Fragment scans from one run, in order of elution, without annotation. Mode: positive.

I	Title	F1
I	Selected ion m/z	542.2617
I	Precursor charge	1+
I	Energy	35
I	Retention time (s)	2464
peak_mz | abundance %
:--- | :---
524.331 | 100
380.310 | 93
362.223 | 87
523.260 | 49
327.227 | 47
345.065 | 43
363.020 | 26
496.186 | 13
295.147 | 11
411.383 | 7
366.177 | 6
533.224 | 5
378.795 | 5
509.331 | 4

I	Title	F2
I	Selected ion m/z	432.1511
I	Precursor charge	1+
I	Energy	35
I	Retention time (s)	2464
peak_mz | abundance %
:--- | :---
230.947 | 100
379.053 | 94
396.988 | 92
248.949 | 68
257.065 | 41
413.338 | 28
212.980 | 21
275.099 | 17
126.970 | 17
415.243 | 10
144.866 | 10
387.289 | 9
385.034 | 6
395.244 | 6

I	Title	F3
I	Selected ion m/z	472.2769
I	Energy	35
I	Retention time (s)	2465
peak_mz | abundance %
:--- | :---
454.405 | 100
429.423 | 37
436.454 | 25
310.126 | 19
455.690 | 18
428.422 | 17
309.205 | 16
404.760 | 12
305.324 | 10
179.045 | 10
450.971 | 10
270.153 | 10
313.340 | 10
325.205 | 8

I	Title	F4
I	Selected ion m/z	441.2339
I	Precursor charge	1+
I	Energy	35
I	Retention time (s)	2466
peak_mz | abundance %
:--- | :---
193.081 | 100
423.284 | 34
397.294 | 29
424.220 | 9
279.127 | 8
368.081 | 7
405.335 | 6
355.377 | 6
395.361 | 4
361.240 | 3
413.276 | 3
432.869 | 3
295.046 | 3
315.239 | 3

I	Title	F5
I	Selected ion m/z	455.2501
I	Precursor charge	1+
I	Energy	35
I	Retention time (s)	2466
peak_mz | abundance %
:--- | :---
411.308 | 100
437.154 | 51
287.086 | 23
369.249 | 8
293.271 | 7
341.309 | 7
365.789 | 4
368.100 | 2
266.228 | 2
446.891 | 2
393.373 | 2
410.174 | 2
387.325 | 2

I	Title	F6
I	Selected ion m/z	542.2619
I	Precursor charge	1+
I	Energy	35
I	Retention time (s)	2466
peak_mz | abundance %
:--- | :---
524.292 | 100
380.334 | 94
362.251 | 85
345.046 | 67
327.161 | 41
362.967 | 31
523.228 | 28
411.338 | 15
344.384 | 10
379.700 | 9
295.206 | 6
506.366 | 6
496.284 | 6
507.167 | 5

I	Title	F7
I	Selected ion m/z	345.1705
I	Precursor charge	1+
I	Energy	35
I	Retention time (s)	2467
peak_mz | abundance %
:--- | :---
327.274 | 100
295.068 | 9
183.119 | 9
165.020 | 7
317.150 | 6
213.232 | 5
328.258 | 5
309.199 | 5
223.084 | 3
301.270 | 3
300.194 | 3
299.119 | 3
259.020 | 2
257.076 | 2

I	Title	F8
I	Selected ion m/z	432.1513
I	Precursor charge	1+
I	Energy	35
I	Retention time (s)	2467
peak_mz | abundance %
:--- | :---
230.893 | 100
396.849 | 93
378.983 | 85
257.064 | 57
249.015 | 54
415.028 | 31
414.290 | 29
275.089 | 26
413.209 | 21
126.980 | 21
213.038 | 19
385.054 | 10
387.449 | 9
395.438 | 8

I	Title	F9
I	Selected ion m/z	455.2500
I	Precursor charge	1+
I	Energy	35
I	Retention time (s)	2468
peak_mz | abundance %
:--- | :---
411.295 | 100
437.247 | 72
287.064 | 18
438.507 | 11
436.519 | 11
293.192 | 10
289.175 | 10
395.462 | 6
374.797 | 5
325.314 | 5
245.070 | 5
243.183 | 5
216.930 | 5
420.368 | 4

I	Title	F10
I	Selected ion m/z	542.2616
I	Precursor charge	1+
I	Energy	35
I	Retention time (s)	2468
peak_mz | abundance %
:--- | :---
380.310 | 100
362.212 | 88
524.294 | 82
344.913 | 78
327.211 | 45
362.981 | 38
523.215 | 38
411.337 | 12
295.103 | 9
496.165 | 8
525.687 | 5
506.449 | 4
505.203 | 3
361.182 | 3

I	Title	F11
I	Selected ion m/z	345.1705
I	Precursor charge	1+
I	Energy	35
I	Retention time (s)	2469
peak_mz | abundance %
:--- | :---
327.255 | 100
183.054 | 9
136.992 | 6
309.298 | 5
165.075 | 5
295.159 | 4
285.143 | 3
266.996 | 3
312.899 | 3
315.146 | 2
241.025 | 2
324.180 | 2

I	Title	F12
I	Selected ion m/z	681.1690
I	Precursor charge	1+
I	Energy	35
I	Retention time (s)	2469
peak_mz | abundance %
:--- | :---
433.221 | 100
271.107 | 74
595.141 | 58
519.184 | 54
637.173 | 13
663.287 | 10
662.427 | 4
475.173 | 2

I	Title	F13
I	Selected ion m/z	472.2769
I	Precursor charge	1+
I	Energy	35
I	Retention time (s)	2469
peak_mz | abundance %
:--- | :---
454.392 | 100
426.005 | 42
429.239 | 36
428.189 | 29
436.492 | 18
463.701 | 17
265.083 | 13
341.253 | 13
444.693 | 11
455.325 | 10
147.986 | 10
422.706 | 10
439.281 | 10
356.397 | 8

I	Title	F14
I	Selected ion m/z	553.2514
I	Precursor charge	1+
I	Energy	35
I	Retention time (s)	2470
peak_mz | abundance %
:--- | :---
535.333 | 100
534.267 | 46
517.138 | 16
505.417 | 16
304.124 | 12
377.254 | 12
544.574 | 11
420.448 | 9
509.128 | 9
472.307 | 8
376.250 | 7
298.317 | 7
361.399 | 7
473.174 | 7

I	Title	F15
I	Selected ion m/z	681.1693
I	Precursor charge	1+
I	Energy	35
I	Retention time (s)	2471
peak_mz | abundance %
:--- | :---
433.122 | 100
271.093 | 74
595.133 | 54
519.167 | 53
637.209 | 12
663.237 | 9
475.144 | 3
662.423 | 3

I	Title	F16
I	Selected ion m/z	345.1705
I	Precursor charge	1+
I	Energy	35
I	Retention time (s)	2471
peak_mz | abundance %
:--- | :---
327.166 | 100
183.052 | 8
335.663 | 7
309.270 | 6
295.152 | 5
165.113 | 5
137.080 | 4
317.097 | 4
299.359 | 3
291.281 | 2

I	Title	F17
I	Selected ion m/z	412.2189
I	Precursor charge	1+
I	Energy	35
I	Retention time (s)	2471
peak_mz | abundance %
:--- | :---
394.311 | 100
393.346 | 98
310.994 | 89
293.128 | 48
310.285 | 47
384.251 | 25
403.182 | 17
157.045 | 17
324.231 | 16
322.296 | 14
317.244 | 14
292.301 | 13
294.842 | 12
263.187 | 11

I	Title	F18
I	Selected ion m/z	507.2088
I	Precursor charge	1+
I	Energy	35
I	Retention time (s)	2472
peak_mz | abundance %
:--- | :---
489.234 | 100
331.260 | 22
477.131 | 18
488.479 | 15
375.155 | 8
345.246 | 7
447.453 | 7
419.393 | 6
398.180 | 6
461.450 | 6
471.481 | 5
389.437 | 5
360.091 | 4
327.227 | 4

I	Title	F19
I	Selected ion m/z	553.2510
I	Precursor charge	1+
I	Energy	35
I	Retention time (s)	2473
peak_mz | abundance %
:--- | :---
535.289 | 100
509.402 | 45
534.361 | 42
523.229 | 28
227.174 | 22
373.294 | 17
213.199 | 16
543.729 | 15
493.308 | 15
369.175 | 14
345.240 | 12
432.467 | 12
460.204 | 11
487.249 | 11

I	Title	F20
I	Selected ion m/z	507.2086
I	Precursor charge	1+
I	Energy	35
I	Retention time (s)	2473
peak_mz | abundance %
:--- | :---
489.315 | 100
447.353 | 23
471.108 | 16
477.313 | 15
331.290 | 13
461.369 | 12
375.144 | 10
343.381 | 8
345.233 | 5
317.266 | 4
373.008 | 3
425.874 | 3
488.352 | 3
479.323 | 3

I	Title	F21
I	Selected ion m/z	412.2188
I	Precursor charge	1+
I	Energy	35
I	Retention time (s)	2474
peak_mz | abundance %
:--- | :---
310.872 | 100
394.300 | 79
275.130 | 48
293.094 | 45
368.371 | 12
233.011 | 11
243.805 | 11
259.089 | 8
273.226 | 7
215.126 | 7
229.199 | 7
295.762 | 7
383.443 | 7
263.195 | 6

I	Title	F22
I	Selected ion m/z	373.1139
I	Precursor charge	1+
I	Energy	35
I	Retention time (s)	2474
peak_mz | abundance %
:--- | :---
355.144 | 100
354.378 | 40
310.305 | 23
337.210 | 11
224.958 | 11
301.205 | 10
106.917 | 8
351.778 | 8
364.332 | 7
271.298 | 6
134.013 | 6
356.097 | 5
165.059 | 5
152.937 | 5

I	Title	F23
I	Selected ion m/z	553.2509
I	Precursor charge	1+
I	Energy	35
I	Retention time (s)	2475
peak_mz | abundance %
:--- | :---
535.287 | 100
534.315 | 65
522.530 | 33
517.089 | 32
509.329 | 28
488.704 | 28
390.268 | 23
391.118 | 19
405.294 | 18
345.208 | 16
421.356 | 16
532.027 | 15
305.364 | 14
507.414 | 14

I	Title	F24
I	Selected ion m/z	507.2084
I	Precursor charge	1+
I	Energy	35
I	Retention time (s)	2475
peak_mz | abundance %
:--- | :---
489.242 | 100
477.247 | 19
447.188 | 15
375.220 | 10
461.320 | 10
429.243 | 8
343.270 | 6
471.548 | 5
345.267 | 5
462.449 | 4
314.682 | 3
360.272 | 3
470.300 | 3
298.943 | 3

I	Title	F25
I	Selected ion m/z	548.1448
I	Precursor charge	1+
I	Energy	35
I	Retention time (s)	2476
peak_mz | abundance %
:--- | :---
300.050 | 100
210.990 | 87
459.133 | 35
462.198 | 29
530.300 | 13
179.050 | 10
504.256 | 9
178.015 | 7
512.164 | 6
502.301 | 6
415.266 | 5
529.510 | 5
385.329 | 4
213.044 | 4

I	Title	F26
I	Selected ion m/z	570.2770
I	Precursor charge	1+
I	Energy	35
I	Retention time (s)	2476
peak_mz | abundance %
:--- | :---
552.978 | 100
507.227 | 84
552.211 | 53
535.387 | 39
489.149 | 39
534.660 | 38
551.364 | 25
506.589 | 22
471.208 | 17
327.253 | 16
344.968 | 14
484.518 | 12
408.497 | 6
561.371 | 6

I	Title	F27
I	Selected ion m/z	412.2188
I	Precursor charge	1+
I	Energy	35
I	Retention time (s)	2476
peak_mz | abundance %
:--- | :---
394.262 | 100
310.949 | 76
292.820 | 59
275.093 | 24
393.361 | 16
402.945 | 13
353.081 | 7
280.235 | 7
290.941 | 6
129.109 | 6
321.255 | 5
345.972 | 5
127.937 | 5
273.924 | 4

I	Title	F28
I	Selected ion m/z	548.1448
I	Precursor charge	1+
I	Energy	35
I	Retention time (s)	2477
peak_mz | abundance %
:--- | :---
300.068 | 100
211.098 | 87
459.067 | 37
462.173 | 30
530.184 | 15
504.252 | 10
178.930 | 10
177.977 | 7
213.104 | 6
502.294 | 6
415.186 | 5
282.704 | 4
405.225 | 4
512.219 | 3

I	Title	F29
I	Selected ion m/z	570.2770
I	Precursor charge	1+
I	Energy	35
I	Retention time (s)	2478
peak_mz | abundance %
:--- | :---
552.919 | 100
507.043 | 84
552.079 | 36
534.745 | 36
489.086 | 31
535.399 | 25
327.176 | 14
373.026 | 9
538.429 | 7
405.361 | 7
219.024 | 7
408.104 | 6
484.055 | 6
474.102 | 5

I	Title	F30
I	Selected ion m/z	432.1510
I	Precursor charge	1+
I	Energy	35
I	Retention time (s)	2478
peak_mz | abundance %
:--- | :---
378.892 | 100
230.985 | 82
396.960 | 72
248.924 | 41
257.026 | 41
413.240 | 26
414.960 | 25
274.959 | 17
414.312 | 16
126.966 | 13
387.333 | 7
213.084 | 7
395.355 | 6
144.863 | 6

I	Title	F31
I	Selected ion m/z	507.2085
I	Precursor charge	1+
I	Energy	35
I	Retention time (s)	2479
peak_mz | abundance %
:--- | :---
491.219 | 100
333.191 | 17
377.218 | 3

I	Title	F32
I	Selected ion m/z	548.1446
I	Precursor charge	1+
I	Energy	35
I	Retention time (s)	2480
peak_mz | abundance %
:--- | :---
300.091 | 100
211.099 | 88
459.246 | 33
462.159 | 27
530.146 | 13
179.058 | 11
504.263 | 11
178.021 | 9
213.081 | 6
502.316 | 6
415.194 | 5
512.256 | 5
237.102 | 4
487.294 | 3

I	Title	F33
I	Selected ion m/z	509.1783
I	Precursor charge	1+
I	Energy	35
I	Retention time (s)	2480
peak_mz | abundance %
:--- | :---
491.328 | 100
333.234 | 16
377.131 | 2

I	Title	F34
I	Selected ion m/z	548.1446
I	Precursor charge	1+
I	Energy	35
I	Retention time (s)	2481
peak_mz | abundance %
:--- | :---
300.052 | 100
210.983 | 78
459.073 | 35
462.136 | 28
301.111 | 14
530.239 | 13
504.216 | 10
179.053 | 8
213.032 | 8
212.016 | 7
178.103 | 7
460.234 | 6
463.196 | 6
531.190 | 6

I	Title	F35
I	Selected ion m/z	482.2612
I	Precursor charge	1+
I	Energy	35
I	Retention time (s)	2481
peak_mz | abundance %
:--- | :---
464.287 | 100
417.166 | 29
283.350 | 17
301.109 | 12
396.164 | 9
308.086 | 8
407.314 | 8
335.313 | 8
423.952 | 8
361.255 | 6
316.249 | 6
406.326 | 6

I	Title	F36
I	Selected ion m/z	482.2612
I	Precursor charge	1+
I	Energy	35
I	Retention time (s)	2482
peak_mz | abundance %
:--- | :---
464.285 | 100
351.070 | 40
472.781 | 31
473.415 | 27
296.767 | 20
395.368 | 20
422.410 | 19
301.219 | 18
289.250 | 17
324.824 | 16
435.428 | 15
361.307 | 14
468.704 | 13
380.996 | 11

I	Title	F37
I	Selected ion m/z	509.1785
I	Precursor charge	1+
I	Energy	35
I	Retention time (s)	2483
peak_mz | abundance %
:--- | :---
491.241 | 100
333.208 | 12

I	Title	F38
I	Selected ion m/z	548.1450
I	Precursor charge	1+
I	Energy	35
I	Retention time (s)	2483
peak_mz | abundance %
:--- | :---
300.093 | 100
210.997 | 89
459.161 | 34
462.143 | 31
301.177 | 16
530.154 | 15
179.022 | 11
212.028 | 11
504.164 | 10
531.206 | 9
178.002 | 7
502.193 | 7
460.261 | 6
463.248 | 6

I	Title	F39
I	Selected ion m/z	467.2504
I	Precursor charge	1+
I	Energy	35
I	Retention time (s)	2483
peak_mz | abundance %
:--- | :---
406.361 | 100
449.139 | 39
407.334 | 26
448.334 | 22
424.867 | 7
346.318 | 6
417.655 | 5
305.146 | 5
386.059 | 5
420.730 | 4
452.297 | 4
416.713 | 4
391.058 | 3
405.450 | 3

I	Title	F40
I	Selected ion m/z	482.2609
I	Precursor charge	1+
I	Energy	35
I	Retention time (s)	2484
peak_mz | abundance %
:--- | :---
464.279 | 100
463.260 | 44
465.511 | 38
351.383 | 31
335.143 | 15
474.296 | 13
368.273 | 12
454.251 | 12
295.321 | 12
439.308 | 11
423.241 | 10
446.182 | 10
424.294 | 10
329.173 | 8

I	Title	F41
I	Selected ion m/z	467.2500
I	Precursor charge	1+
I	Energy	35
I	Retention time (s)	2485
peak_mz | abundance %
:--- | :---
406.397 | 100
407.383 | 80
449.338 | 56
431.191 | 14
421.449 | 12
201.168 | 7
305.261 | 7
434.247 | 7
344.417 | 6
285.211 | 6
340.184 | 5
409.378 | 5
159.014 | 4
405.323 | 4

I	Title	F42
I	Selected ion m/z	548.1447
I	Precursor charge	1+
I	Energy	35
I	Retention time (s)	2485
peak_mz | abundance %
:--- | :---
300.077 | 100
211.005 | 79
459.121 | 35
462.148 | 28
530.224 | 14
504.326 | 13
301.185 | 13
179.025 | 11
531.197 | 11
212.067 | 10
178.013 | 9
463.186 | 7
460.164 | 7
502.295 | 6

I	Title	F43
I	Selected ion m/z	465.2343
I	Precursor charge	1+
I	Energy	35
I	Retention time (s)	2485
peak_mz | abundance %
:--- | :---
447.369 | 100
406.396 | 92
303.158 | 63
446.518 | 37
275.034 | 30
284.231 | 28
217.081 | 28
425.419 | 20
188.080 | 15
316.943 | 15
443.004 | 15
422.208 | 12
293.358 | 11
331.296 | 11

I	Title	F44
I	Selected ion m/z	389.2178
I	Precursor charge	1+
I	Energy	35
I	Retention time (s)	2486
peak_mz | abundance %
:--- | :---
345.240 | 100
371.274 | 22
226.944 | 16
327.059 | 6
333.164 | 5
303.151 | 5
332.410 | 4
200.817 | 3
313.280 | 3
321.096 | 3
289.082 | 3
375.191 | 3
328.252 | 2
262.294 | 2

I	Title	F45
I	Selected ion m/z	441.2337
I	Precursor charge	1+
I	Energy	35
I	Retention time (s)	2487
peak_mz | abundance %
:--- | :---
289.108 | 100
423.279 | 98
397.403 | 69
268.266 | 19
368.031 | 17
424.205 | 12
349.094 | 11
432.431 | 11
321.236 | 11
357.194 | 11
241.284 | 11
249.175 | 10
313.378 | 10
240.084 | 9

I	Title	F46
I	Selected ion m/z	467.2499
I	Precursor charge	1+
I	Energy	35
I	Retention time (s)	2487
peak_mz | abundance %
:--- | :---
406.488 | 100
449.470 | 52
407.372 | 21
448.436 | 16
404.422 | 15
421.909 | 10
421.046 | 9
346.395 | 9
405.340 | 9
431.124 | 8
305.156 | 7
217.084 | 5
309.886 | 5
338.252 | 5

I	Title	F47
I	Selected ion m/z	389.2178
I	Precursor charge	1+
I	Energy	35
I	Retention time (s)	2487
peak_mz | abundance %
:--- | :---
345.256 | 100
371.327 | 37
227.129 | 22
380.176 | 10
321.089 | 8
269.091 | 6
303.307 | 5
243.240 | 4
329.131 | 4
222.162 | 3
225.079 | 3
342.936 | 3
130.971 | 3
287.226 | 3

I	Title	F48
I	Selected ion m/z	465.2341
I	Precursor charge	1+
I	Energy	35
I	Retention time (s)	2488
peak_mz | abundance %
:--- | :---
447.400 | 100
406.457 | 89
303.141 | 56
421.146 | 40
384.383 | 31
405.384 | 27
448.368 | 25
333.195 | 21
283.928 | 18
317.337 | 13
404.260 | 13
437.336 | 13
285.264 | 12
217.236 | 12

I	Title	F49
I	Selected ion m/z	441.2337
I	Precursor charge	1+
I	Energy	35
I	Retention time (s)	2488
peak_mz | abundance %
:--- | :---
424.255 | 100
398.322 | 78
406.878 | 21
410.299 | 17
412.207 | 15
426.788 | 15
428.977 | 14
368.047 | 13
375.696 | 11
194.145 | 11
213.154 | 10
156.000 | 9
418.449 | 9
385.944 | 9

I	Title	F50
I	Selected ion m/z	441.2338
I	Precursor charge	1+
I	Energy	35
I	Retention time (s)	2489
peak_mz | abundance %
:--- | :---
397.290 | 100
423.271 | 71
289.057 | 67
280.325 | 9
193.166 | 8
405.358 | 8
374.248 | 8
367.810 | 7
367.032 | 6
165.082 | 6
326.251 | 5
270.241 | 5
222.940 | 5
279.231 | 5

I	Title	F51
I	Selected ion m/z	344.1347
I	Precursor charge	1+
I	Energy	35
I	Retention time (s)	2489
peak_mz | abundance %
:--- | :---
326.703 | 100
165.044 | 21
325.338 | 12
325.955 | 9
162.990 | 3
267.006 | 3

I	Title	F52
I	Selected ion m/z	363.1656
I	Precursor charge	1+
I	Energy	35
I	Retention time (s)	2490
peak_mz | abundance %
:--- | :---
345.289 | 100
303.156 | 20
327.231 | 16
354.230 | 15
308.692 | 13
127.074 | 12
305.340 | 11
261.147 | 11
348.215 | 10
331.261 | 10
203.163 | 7
334.319 | 7
263.003 | 6
275.085 | 6

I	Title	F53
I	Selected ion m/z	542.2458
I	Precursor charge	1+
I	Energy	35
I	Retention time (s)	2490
peak_mz | abundance %
:--- | :---
524.265 | 100
523.322 | 96
363.122 | 28
309.133 | 21
379.278 | 18
380.226 | 17
362.426 | 14
377.974 | 13
505.487 | 10
510.218 | 8
506.300 | 7
525.001 | 7
182.782 | 6
498.432 | 6

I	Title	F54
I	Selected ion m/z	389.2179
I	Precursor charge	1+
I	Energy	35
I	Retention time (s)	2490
peak_mz | abundance %
:--- | :---
371.260 | 100
345.250 | 92
227.014 | 31
303.294 | 16
291.072 | 14
317.092 | 13
353.207 | 11
359.191 | 10
343.054 | 10
380.053 | 10
321.136 | 7
305.197 | 7
223.162 | 7
189.022 | 6

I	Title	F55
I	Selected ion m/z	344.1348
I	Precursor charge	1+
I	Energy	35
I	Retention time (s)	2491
peak_mz | abundance %
:--- | :---
326.763 | 100
164.970 | 18
325.389 | 11
162.973 | 3
335.363 | 2

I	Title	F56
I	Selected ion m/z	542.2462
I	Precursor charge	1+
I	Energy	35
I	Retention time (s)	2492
peak_mz | abundance %
:--- | :---
523.281 | 100
524.383 | 60
363.151 | 40
378.147 | 20
380.228 | 16
309.153 | 15
497.249 | 14
379.154 | 12
498.202 | 12
514.207 | 8
361.271 | 8
510.444 | 8
315.351 | 7
505.249 | 5

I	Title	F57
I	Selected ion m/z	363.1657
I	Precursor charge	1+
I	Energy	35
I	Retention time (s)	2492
peak_mz | abundance %
:--- | :---
345.251 | 100
126.922 | 19
261.098 | 17
302.175 | 16
344.420 | 14
186.980 | 13
259.168 | 12
282.945 | 11
303.080 | 10
218.977 | 9
332.755 | 8
346.429 | 6
335.204 | 6
319.210 | 6

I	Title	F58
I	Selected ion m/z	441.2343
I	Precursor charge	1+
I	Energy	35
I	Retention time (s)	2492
peak_mz | abundance %
:--- | :---
397.252 | 100
289.031 | 77
423.222 | 60
271.083 | 13
248.149 | 12
341.793 | 9
308.791 | 8
279.067 | 7
193.103 | 6
413.288 | 6
424.466 | 6
337.079 | 5
425.278 | 5
405.268 | 4

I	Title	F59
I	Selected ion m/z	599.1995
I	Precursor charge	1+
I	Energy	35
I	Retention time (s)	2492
peak_mz | abundance %
:--- | :---
563.132 | 100
581.111 | 89
461.116 | 16
545.263 | 10
527.141 | 10
479.158 | 9
485.229 | 4
515.076 | 3
419.279 | 2

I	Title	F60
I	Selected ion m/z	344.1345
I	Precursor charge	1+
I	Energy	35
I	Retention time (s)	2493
peak_mz | abundance %
:--- | :---
326.729 | 100
164.954 | 22
326.111 | 8

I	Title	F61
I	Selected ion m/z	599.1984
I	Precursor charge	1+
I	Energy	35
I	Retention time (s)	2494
peak_mz | abundance %
:--- | :---
581.105 | 100
563.160 | 98
461.133 | 19
527.246 | 11
545.139 | 10
479.055 | 9
515.106 | 5
485.235 | 4

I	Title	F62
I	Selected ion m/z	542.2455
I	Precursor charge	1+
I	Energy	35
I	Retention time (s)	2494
peak_mz | abundance %
:--- | :---
523.331 | 100
362.825 | 93
378.202 | 91
524.267 | 62
309.140 | 40
380.125 | 33
514.286 | 27
344.840 | 19
497.201 | 12
361.221 | 10
379.192 | 10
506.250 | 8
509.222 | 8
494.170 | 8

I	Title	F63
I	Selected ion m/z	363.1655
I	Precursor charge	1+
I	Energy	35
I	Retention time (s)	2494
peak_mz | abundance %
:--- | :---
345.152 | 100
309.082 | 27
126.977 | 26
335.181 | 16
346.257 | 14
241.142 | 13
261.188 | 13
187.061 | 13
301.300 | 10
288.949 | 10
319.138 | 9
247.160 | 8
328.319 | 7
165.904 | 6

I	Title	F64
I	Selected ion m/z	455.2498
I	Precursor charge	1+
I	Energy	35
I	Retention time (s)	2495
peak_mz | abundance %
:--- | :---
411.263 | 100
437.418 | 68
409.451 | 23
436.684 | 17
305.101 | 16
289.074 | 12
426.959 | 12
323.002 | 12
275.138 | 11
293.174 | 9
311.384 | 9
446.308 | 7
330.895 | 7
314.202 | 7

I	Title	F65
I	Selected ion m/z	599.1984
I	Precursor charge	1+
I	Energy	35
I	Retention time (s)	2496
peak_mz | abundance %
:--- | :---
563.179 | 100
581.093 | 91
461.139 | 19
527.192 | 11
545.309 | 10
479.058 | 9
515.105 | 5
485.220 | 5

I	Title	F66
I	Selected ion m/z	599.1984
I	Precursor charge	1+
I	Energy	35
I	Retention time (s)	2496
peak_mz | abundance %
:--- | :---
582.264 | 100
564.301 | 77
581.513 | 38
563.204 | 15
546.227 | 12
462.272 | 9
461.368 | 8
528.184 | 7
480.167 | 6
486.258 | 4
418.479 | 4
479.276 | 4
561.915 | 4
438.333 | 3

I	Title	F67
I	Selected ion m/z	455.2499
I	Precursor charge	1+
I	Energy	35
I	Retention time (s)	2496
peak_mz | abundance %
:--- | :---
411.237 | 100
437.332 | 88
419.302 | 22
289.018 | 12
410.369 | 11
275.990 | 9
143.101 | 9
244.998 | 8
273.154 | 8
411.976 | 8
420.737 | 7
336.182 | 7
409.123 | 7
296.041 | 7

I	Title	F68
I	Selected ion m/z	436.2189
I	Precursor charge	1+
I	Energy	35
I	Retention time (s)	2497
peak_mz | abundance %
:--- | :---
417.341 | 100
210.982 | 80
418.326 | 76
273.259 | 47
349.327 | 38
304.272 | 36
229.002 | 31
272.186 | 29
426.966 | 25
373.166 | 23
406.225 | 20
339.226 | 19
308.204 | 18
307.209 | 18

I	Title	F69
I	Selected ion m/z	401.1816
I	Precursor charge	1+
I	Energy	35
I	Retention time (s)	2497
peak_mz | abundance %
:--- | :---
383.208 | 100
365.277 | 6
243.187 | 5
382.231 | 4
261.160 | 3
347.159 | 2
357.248 | 2

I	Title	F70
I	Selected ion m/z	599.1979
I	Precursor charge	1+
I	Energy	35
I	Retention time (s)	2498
peak_mz | abundance %
:--- | :---
582.253 | 100
564.177 | 51
581.103 | 30
563.161 | 19
461.934 | 13
528.279 | 7
488.347 | 5
496.245 | 4
435.487 | 4
485.144 | 4
546.354 | 3
479.973 | 3
461.085 | 3
542.273 | 3

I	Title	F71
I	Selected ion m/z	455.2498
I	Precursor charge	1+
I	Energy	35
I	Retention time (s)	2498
peak_mz | abundance %
:--- | :---
437.334 | 100
411.284 | 86
445.884 | 17
427.273 | 16
293.125 | 12
442.233 | 12
395.401 | 10
419.379 | 10
289.094 | 10
191.132 | 9
440.361 | 7
294.137 | 7
409.425 | 7
316.321 | 6

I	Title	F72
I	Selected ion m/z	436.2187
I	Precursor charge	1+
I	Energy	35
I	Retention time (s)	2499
peak_mz | abundance %
:--- | :---
418.227 | 100
272.213 | 33
211.019 | 28
374.334 | 23
408.437 | 17
273.125 | 16
260.142 | 16
390.385 | 14
379.373 | 14
162.115 | 13
271.202 | 13
302.055 | 11
275.102 | 10
164.995 | 10

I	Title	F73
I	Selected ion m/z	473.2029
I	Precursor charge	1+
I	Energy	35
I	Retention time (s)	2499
peak_mz | abundance %
:--- | :---
455.252 | 100
429.234 | 64
207.118 | 57
454.317 | 24
311.221 | 19
383.337 | 14
321.089 | 13
225.031 | 13
364.319 | 11
367.346 | 8
387.134 | 7
270.752 | 7
149.071 | 5
228.039 | 5

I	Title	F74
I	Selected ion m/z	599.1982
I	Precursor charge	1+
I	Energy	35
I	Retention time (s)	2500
peak_mz | abundance %
:--- | :---
582.234 | 100
564.274 | 65
581.540 | 24
462.167 | 24
563.547 | 15
556.263 | 6
461.336 | 6
430.242 | 4
467.075 | 4
552.843 | 4
480.095 | 4
376.397 | 4
526.519 | 4
528.179 | 4

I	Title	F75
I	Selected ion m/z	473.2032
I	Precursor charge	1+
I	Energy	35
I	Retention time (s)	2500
peak_mz | abundance %
:--- | :---
455.057 | 100
207.111 | 52
429.212 | 49
321.205 | 18
427.385 | 12
387.184 | 12
367.286 | 12
148.933 | 12
437.186 | 11
261.018 | 11
456.035 | 9
231.120 | 8
364.096 | 7
326.153 | 7

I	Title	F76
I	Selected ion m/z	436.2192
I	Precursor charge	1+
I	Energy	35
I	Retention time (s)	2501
peak_mz | abundance %
:--- | :---
418.275 | 100
273.161 | 34
427.060 | 33
334.130 | 25
211.007 | 25
299.088 | 22
419.144 | 21
272.077 | 20
353.667 | 19
254.179 | 19
255.239 | 17
228.952 | 16
407.309 | 15
227.062 | 13

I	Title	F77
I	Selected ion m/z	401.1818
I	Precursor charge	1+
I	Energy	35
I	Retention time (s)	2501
peak_mz | abundance %
:--- | :---
383.269 | 100
365.149 | 5
261.176 | 3
347.181 | 3
243.240 | 2

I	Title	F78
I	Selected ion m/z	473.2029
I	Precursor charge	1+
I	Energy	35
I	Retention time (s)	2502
peak_mz | abundance %
:--- | :---
455.337 | 100
207.110 | 61
454.530 | 35
429.374 | 34
311.152 | 21
436.049 | 17
456.281 | 15
445.307 | 15
387.124 | 12
390.339 | 11
260.849 | 11
324.272 | 8
147.067 | 7
320.827 | 6

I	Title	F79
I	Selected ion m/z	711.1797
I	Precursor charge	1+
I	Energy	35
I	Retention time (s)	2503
peak_mz | abundance %
:--- | :---
549.171 | 100
301.212 | 56
463.178 | 28
625.152 | 18
548.519 | 8
505.156 | 6
667.279 | 4
693.270 | 2
286.119 | 2
692.253 | 2

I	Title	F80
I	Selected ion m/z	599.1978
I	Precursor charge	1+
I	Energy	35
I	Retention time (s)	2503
peak_mz | abundance %
:--- | :---
583.197 | 100
565.273 | 64
425.111 | 36
557.062 | 24
381.091 | 21
463.375 | 13
563.058 | 12
176.873 | 8
437.168 | 7
458.505 | 6
445.321 | 6
299.258 | 6
535.939 | 6
295.060 | 6

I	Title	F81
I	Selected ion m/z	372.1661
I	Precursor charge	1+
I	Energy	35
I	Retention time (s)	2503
peak_mz | abundance %
:--- | :---
354.289 | 100
164.927 | 79
353.394 | 42
327.080 | 38
355.282 | 27
326.343 | 19
352.104 | 18
176.917 | 17
133.130 | 17
217.222 | 16
162.977 | 15
344.001 | 14
194.093 | 13
312.054 | 12

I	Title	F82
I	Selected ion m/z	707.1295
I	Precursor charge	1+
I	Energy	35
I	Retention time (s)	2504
peak_mz | abundance %
:--- | :---
544.966 | 100
380.979 | 49
544.176 | 33
688.175 | 13
379.129 | 12
689.236 | 10
542.324 | 9
574.813 | 3
526.774 | 2

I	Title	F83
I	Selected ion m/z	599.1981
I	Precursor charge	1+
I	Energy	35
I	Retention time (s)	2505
peak_mz | abundance %
:--- | :---
583.041 | 100
565.214 | 59
439.301 | 34
463.153 | 28
299.221 | 24
425.323 | 23
381.108 | 22
592.442 | 17
591.709 | 16
430.982 | 12
375.034 | 10
464.410 | 8
287.039 | 7
481.042 | 7

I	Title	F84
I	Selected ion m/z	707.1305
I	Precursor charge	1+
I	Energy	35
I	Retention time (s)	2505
peak_mz | abundance %
:--- | :---
544.776 | 100
381.127 | 33
379.102 | 9
689.294 | 8
688.270 | 5
542.712 | 4
543.345 | 4
541.961 | 3

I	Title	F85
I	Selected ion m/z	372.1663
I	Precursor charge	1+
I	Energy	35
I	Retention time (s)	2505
peak_mz | abundance %
:--- | :---
164.957 | 100
354.411 | 62
327.276 | 35
355.241 | 31
226.005 | 17
283.127 | 16
339.086 | 12
230.165 | 12
344.425 | 11
194.136 | 11
322.165 | 10
132.960 | 10
286.088 | 9
310.303 | 9

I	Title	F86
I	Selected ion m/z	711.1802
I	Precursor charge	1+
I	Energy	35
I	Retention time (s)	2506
peak_mz | abundance %
:--- | :---
549.175 | 100
301.168 | 55
463.168 | 26
625.132 | 19
505.205 | 6
693.340 | 5
667.282 | 4
692.301 | 2

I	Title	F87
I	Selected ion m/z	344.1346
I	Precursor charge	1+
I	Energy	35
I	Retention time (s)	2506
peak_mz | abundance %
:--- | :---
327.348 | 100
266.995 | 33
256.119 | 23
223.073 | 16
299.149 | 15
301.186 | 12
314.966 | 9
313.119 | 8
254.903 | 8
241.281 | 8
265.207 | 7
258.154 | 7
106.019 | 6
258.982 | 6

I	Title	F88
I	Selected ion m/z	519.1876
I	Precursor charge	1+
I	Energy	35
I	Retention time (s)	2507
peak_mz | abundance %
:--- | :---
357.159 | 100
327.244 | 59
356.252 | 30
501.372 | 21
339.289 | 16
500.322 | 15
271.014 | 11
473.938 | 7
489.208 | 6
207.969 | 5
475.308 | 5
454.436 | 5
207.135 | 4
455.678 | 4

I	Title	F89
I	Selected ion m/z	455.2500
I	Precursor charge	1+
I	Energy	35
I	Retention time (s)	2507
peak_mz | abundance %
:--- | :---
294.127 | 100
203.999 | 42
308.261 | 35
438.365 | 27
324.098 | 20
306.276 | 15
336.225 | 15
437.658 | 11
366.412 | 9
186.084 | 8
411.232 | 7
276.235 | 6
178.962 | 4
143.967 | 4

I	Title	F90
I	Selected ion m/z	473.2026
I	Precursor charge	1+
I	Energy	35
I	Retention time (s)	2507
peak_mz | abundance %
:--- | :---
456.337 | 100
260.229 | 88
455.489 | 80
208.178 | 69
312.327 | 41
457.319 | 37
415.285 | 31
438.262 | 30
430.279 | 29
300.271 | 25
327.206 | 23
311.159 | 20
368.268 | 17
258.941 | 16

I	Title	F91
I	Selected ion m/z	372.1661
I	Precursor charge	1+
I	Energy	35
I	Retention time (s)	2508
peak_mz | abundance %
:--- | :---
164.995 | 100
354.292 | 88
326.825 | 85
353.333 | 43
355.352 | 36
225.939 | 26
193.153 | 20
344.295 | 20
326.075 | 19
210.197 | 17
328.136 | 17
341.730 | 16
310.350 | 14
224.966 | 12

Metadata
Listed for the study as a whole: Petroselinum crispum, blank sample
Mass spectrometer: LTQ-FT (Thermo Fisher Scientific)
Run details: cultivar: Paramount; tissue: shoot; organism: Petroselinum crispum
Dataset: LC-MS analysis of parsley
Repository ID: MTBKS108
